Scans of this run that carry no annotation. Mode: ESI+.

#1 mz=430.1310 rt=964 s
**main peaks (above 20% of base peak)** 97.011
**other peaks (below 20%)** 430.131

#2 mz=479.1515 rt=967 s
**main peaks (above 20% of base peak)** 97.011
**other peaks (below 20%)** 479.152

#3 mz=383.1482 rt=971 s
**main peaks (above 20% of base peak)** 343.136	383.148
**other peaks (below 20%)** 81.071	210.090	327.079	363.142

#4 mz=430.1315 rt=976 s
**main peaks (above 20% of base peak)** 97.011
**other peaks (below 20%)** 430.131

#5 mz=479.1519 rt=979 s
**main peaks (above 20% of base peak)** 97.011
**other peaks (below 20%)** 479.152

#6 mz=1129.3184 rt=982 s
**main peaks (above 20% of base peak)** 91.058	149.045	167.056	221.085	225.044	239.095	240.096	285.010	299.062	300.063	355.071	356.072	359.029	360.029	429.090
**other peaks (below 20%)** 226.044	281.052	286.010	341.019	344.977	415.038	430.089

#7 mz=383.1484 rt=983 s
**main peaks (above 20% of base peak)** 343.136	383.148
**other peaks (below 20%)** 327.079	363.142

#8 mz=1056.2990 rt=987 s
**main peaks (above 20% of base peak)** 73.048	91.058	149.045	167.056	221.085	225.043	239.095	285.010	299.062	300.063	301.060	355.071	356.071	357.068	359.029	360.029
**other peaks (below 20%)** 240.096	241.093	281.052	344.977	361.027	415.037

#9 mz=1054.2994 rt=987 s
**main peaks (above 20% of base peak)** 73.047	91.058	149.045	167.056	215.217	221.085	225.043	239.095	285.010	299.062	355.071	359.029	415.037
**other peaks (below 20%)** 281.051	341.017	344.977	400.985	418.996	429.090

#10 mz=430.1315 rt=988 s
**main peaks (above 20% of base peak)** 97.011
**other peaks (below 20%)** 430.131

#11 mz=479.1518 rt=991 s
**main peaks (above 20% of base peak)** 97.011
**other peaks (below 20%)** 215.271	479.152

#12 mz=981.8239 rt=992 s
**main peaks (above 20% of base peak)** 73.048	91.058	149.045	167.056	221.084	225.043	239.095	285.009	299.062	300.062	355.071	356.072	359.029	360.031
**other peaks (below 20%)** 226.043	240.096	281.050	301.061	341.018	344.978	361.028	415.035

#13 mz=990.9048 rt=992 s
**main peaks (above 20% of base peak)** 74.061
**other peaks (below 20%)** 215.110

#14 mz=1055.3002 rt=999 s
**main peaks (above 20% of base peak)** 73.048	91.058	149.045	167.056	215.218	221.085	225.043	239.095	285.010	299.062	300.062	355.070	356.071	359.029	360.030
**other peaks (below 20%)** 226.044	240.096	281.051	341.019	344.978	415.037	429.091

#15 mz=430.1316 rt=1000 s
**main peaks (above 20% of base peak)** 97.011
**other peaks (below 20%)** 430.131

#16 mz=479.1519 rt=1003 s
**main peaks (above 20% of base peak)** 97.011
**other peaks (below 20%)** 479.151

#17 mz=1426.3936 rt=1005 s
**main peaks (above 20% of base peak)** 149.045	167.056	221.085	225.043	239.095	240.096	285.010	299.062	300.062	355.070	359.029	360.029
**other peaks (below 20%)** 226.044	281.051	301.059	344.976	356.071	357.071	361.027	415.037	418.997	429.088

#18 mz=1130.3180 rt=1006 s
**main peaks (above 20% of base peak)** 91.058	149.045	167.056	221.085	225.043	239.095	240.097	285.010	299.062	300.062	301.059	355.070	356.071	357.069	359.029	360.029	361.026	429.090
**other peaks (below 20%)** 226.044	241.093	281.051	344.977

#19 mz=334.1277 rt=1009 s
**main peaks (above 20% of base peak)** 294.115	314.121	334.128

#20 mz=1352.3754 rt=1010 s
**main peaks (above 20% of base peak)** 149.045	167.056	221.085	225.043	239.095	285.010	299.062	300.063	355.070	356.071	359.028	360.029
**other peaks (below 20%)** 226.044	240.096	241.092	281.052	301.059	344.976	357.069	361.027	415.037	429.090

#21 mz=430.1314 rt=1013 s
**main peaks (above 20% of base peak)** 97.011
**other peaks (below 20%)** 430.131

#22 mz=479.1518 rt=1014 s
**main peaks (above 20% of base peak)** 97.011
**other peaks (below 20%)** 479.152

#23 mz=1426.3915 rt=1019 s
**main peaks (above 20% of base peak)** 149.045	167.056	221.085	225.043	239.095	240.096	285.010	299.062	300.063	355.071	359.029	360.028
**other peaks (below 20%)** 168.057	226.044	281.052	301.059	344.976	356.070	357.067	361.027	415.039	429.089

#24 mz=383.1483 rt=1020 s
**main peaks (above 20% of base peak)** 343.136	383.148
**other peaks (below 20%)** 81.071	210.090	216.930	327.078	363.142

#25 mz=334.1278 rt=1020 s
**main peaks (above 20% of base peak)** 294.115	314.121	334.128

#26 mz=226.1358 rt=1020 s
**main peaks (above 20% of base peak)** 226.136
**other peaks (below 20%)** 151.088	184.089	208.125

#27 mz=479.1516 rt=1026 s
**main peaks (above 20% of base peak)** 97.011
**other peaks (below 20%)** 479.152

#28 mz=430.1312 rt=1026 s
**main peaks (above 20% of base peak)** 97.011
**other peaks (below 20%)** 430.131

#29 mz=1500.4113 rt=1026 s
**main peaks (above 20% of base peak)** 149.045	167.056	221.085	225.043	239.095	285.010	299.062	300.062	355.071	359.029
**other peaks (below 20%)** 226.043	240.096	241.094	281.053	301.062	344.977	356.070	357.069	360.029	361.027	415.037	429.091

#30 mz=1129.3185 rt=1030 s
**main peaks (above 20% of base peak)** 91.058	149.045	167.056	221.085	225.043	239.095	285.010	299.062	300.063	355.070	356.071	359.029	360.030	429.089
**other peaks (below 20%)** 226.043	240.096	281.052	286.010	344.975	415.038	418.997	430.093

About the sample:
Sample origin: Danio rerio
MS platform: Thermo Q Exactive HF-X Orbitrap
Study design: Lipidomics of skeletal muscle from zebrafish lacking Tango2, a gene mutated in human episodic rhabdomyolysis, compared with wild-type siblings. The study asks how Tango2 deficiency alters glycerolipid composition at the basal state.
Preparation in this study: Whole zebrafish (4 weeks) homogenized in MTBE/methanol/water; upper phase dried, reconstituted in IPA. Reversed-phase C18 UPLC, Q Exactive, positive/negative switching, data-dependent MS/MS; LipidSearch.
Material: muscle
Method: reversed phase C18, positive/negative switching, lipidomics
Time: 4 weeks
Genotype: wild type
Data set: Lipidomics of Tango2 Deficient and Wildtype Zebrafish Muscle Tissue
